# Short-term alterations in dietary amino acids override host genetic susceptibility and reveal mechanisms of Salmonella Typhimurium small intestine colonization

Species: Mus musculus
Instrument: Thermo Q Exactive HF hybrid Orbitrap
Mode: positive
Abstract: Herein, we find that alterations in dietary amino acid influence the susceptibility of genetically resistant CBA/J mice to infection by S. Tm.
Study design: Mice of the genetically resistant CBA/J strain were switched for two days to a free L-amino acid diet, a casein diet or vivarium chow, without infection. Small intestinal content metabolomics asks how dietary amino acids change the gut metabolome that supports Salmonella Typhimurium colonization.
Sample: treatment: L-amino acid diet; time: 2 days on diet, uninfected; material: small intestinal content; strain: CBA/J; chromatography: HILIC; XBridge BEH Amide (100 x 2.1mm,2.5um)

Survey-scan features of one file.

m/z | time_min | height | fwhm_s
204.0326 | 5.24 | 1.1e6 | 6
116.0705 | 5.24 | 6.0e5 | 22
384.1764 | 5.25 | 8.5e5 | 4
544.3117 | 5.25 | 7.0e5 | 6
494.8116 | 5.26 | 1.7e6 | 1
635.3816 | 5.26 | 1.4e6 | 6
402.1605 | 5.26 | 5.2e5 | 5
305.0768 | 5.26 | 2.4e6 | 6
100.0759 | 5.26 | 1.8e6 | 5
494.8117 | 5.27 | 7.8e5 | 1
288.1917 | 5.28 | 1.6e6 | 6
157.0973 | 5.28 | 4.6e5 | 6
266.1499 | 5.29 | 7.0e5 | 6
494.8115 | 5.29 | 9.7e5 | 1
183.0799 | 5.30 | 7.8e5 | 6
516.2287 | 5.30 | 5.0e5 | 5
407.1158 | 5.30 | 4.8e5 | 6
345.2131 | 5.30 | 8.6e5 | 5
276.1342 | 5.31 | 1.4e6 | 5
494.8114 | 5.31 | 1.0e6 | 1
679.3831 | 5.31 | 5.5e5 | 10
325.1393 | 5.32 | 3.1e6 | 6
280.1655 | 5.32 | 1.5e6 | 7
800.4871 | 5.32 | 1.1e6 | 5
609.2508 | 5.32 | 6.3e5 | 6
246.1084 | 5.32 | 5.2e5 | 5
150.1125 | 5.32 | 4.4e5 | 6
420.2337 | 5.33 | 4.4e5 | 4
199.0635 | 5.33 | 5.0e5 | 5
289.1393 | 5.33 | 2.3e6 | 6
131.1179 | 5.33 | 1.9e6 | 2
311.1211 | 5.33 | 5.3e5 | 5
477.2706 | 5.33 | 4.8e5 | 8
517.2769 | 5.34 | 1.4e6 | 5
461.2425 | 5.34 | 7.0e5 | 6
358.1970 | 5.34 | 5.6e5 | 8
456.2072 | 5.34 | 4.6e5 | 5
494.8114 | 5.35 | 9.7e5 | 1
347.0946 | 5.35 | 5.8e5 | 5
158.1176 | 5.36 | 2.9e6 | 2
565.2978 | 5.36 | 1.6e6 | 4
587.2800 | 5.36 | 6.5e5 | 5
644.3936 | 5.37 | 1.5e6 | 4
330.2021 | 5.37 | 6.3e5 | 13
131.1179 | 5.37 | 3.0e6 | 3
237.1234 | 5.37 | 1.5e6 | 4
359.2286 | 5.37 | 1.1e6 | 4
114.0913 | 5.37 | 1.0e6 | 6
300.1917 | 5.37 | 9.5e5 | 11
318.2022 | 5.37 | 7.1e5 | 5
152.0567 | 5.37 | 6.4e5 | 5
566.3015 | 5.37 | 5.4e5 | 4
535.2811 | 5.37 | 4.9e5 | 5
212.1030 | 5.38 | 5.0e5 | 5
284.0988 | 5.38 | 1.2e6 | 5
515.2949 | 5.39 | 4.6e5 | 5
494.8115 | 5.39 | 1.1e6 | 1
403.2549 | 5.39 | 1.0e6 | 5
269.1495 | 5.39 | 8.1e5 | 5
227.1390 | 5.40 | 2.5e6 | 6
959.5205 | 5.40 | 6.8e5 | 4
416.2502 | 5.40 | 1.2e6 | 4
176.1282 | 5.40 | 5.6e5 | 4
225.1209 | 5.40 | 4.4e5 | 4
404.1526 | 5.42 | 6.5e5 | 3
218.0925 | 5.42 | 5.6e5 | 4
436.2190 | 5.42 | 5.1e5 | 4
577.3344 | 5.42 | 2.9e6 | 3
288.1918 | 5.42 | 2.8e6 | 3
599.3163 | 5.42 | 8.2e5 | 3
228.1707 | 5.42 | 8.1e5 | 5
312.1916 | 5.42 | 5.8e5 | 7
274.1760 | 5.42 | 5.5e5 | 4
276.1442 | 5.43 | 1.6e6 | 4
84.9117 | 5.43 | 5.7e5 | 5
310.1735 | 5.43 | 8.3e5 | 2
234.0874 | 5.43 | 4.6e5 | 4
74.0964 | 5.44 | 3.5e6 | 13
494.8116 | 5.44 | 5.6e5 | 1
326.1476 | 5.44 | 2.2e6 | 1
615.2902 | 5.44 | 1.4e6 | 2
312.1319 | 5.44 | 6.2e5 | 1
241.0949 | 5.44 | 4.6e5 | 1
254.1611 | 5.44 | 8.1e5 | 5
199.1191 | 5.44 | 5.8e5 | 4
256.0807 | 5.45 | 1.6e6 | 2
260.0532 | 5.45 | 5.4e5 | 3
74.0964 | 5.46 | 3.3e6 | 2
74.0964 | 5.47 | 3.2e6 | 1
122.9245 | 5.47 | 1.0e6 | 1
174.1351 | 5.48 | 4.6e5 | 5
74.0964 | 5.49 | 3.2e6 | 8
122.9245 | 5.49 | 2.3e6 | 1
206.8860 | 5.50 | 9.8e5 | 2
74.0964 | 5.51 | 2.8e6 | 2
290.8472 | 5.54 | 3.2e6 | 5
206.8860 | 5.54 | 1.9e6 | 4
542.7313 | 5.54 | 8.7e5 | 6
281.1496 | 5.54 | 5.5e5 | 4
626.6925 | 5.54 | 4.6e5 | 6
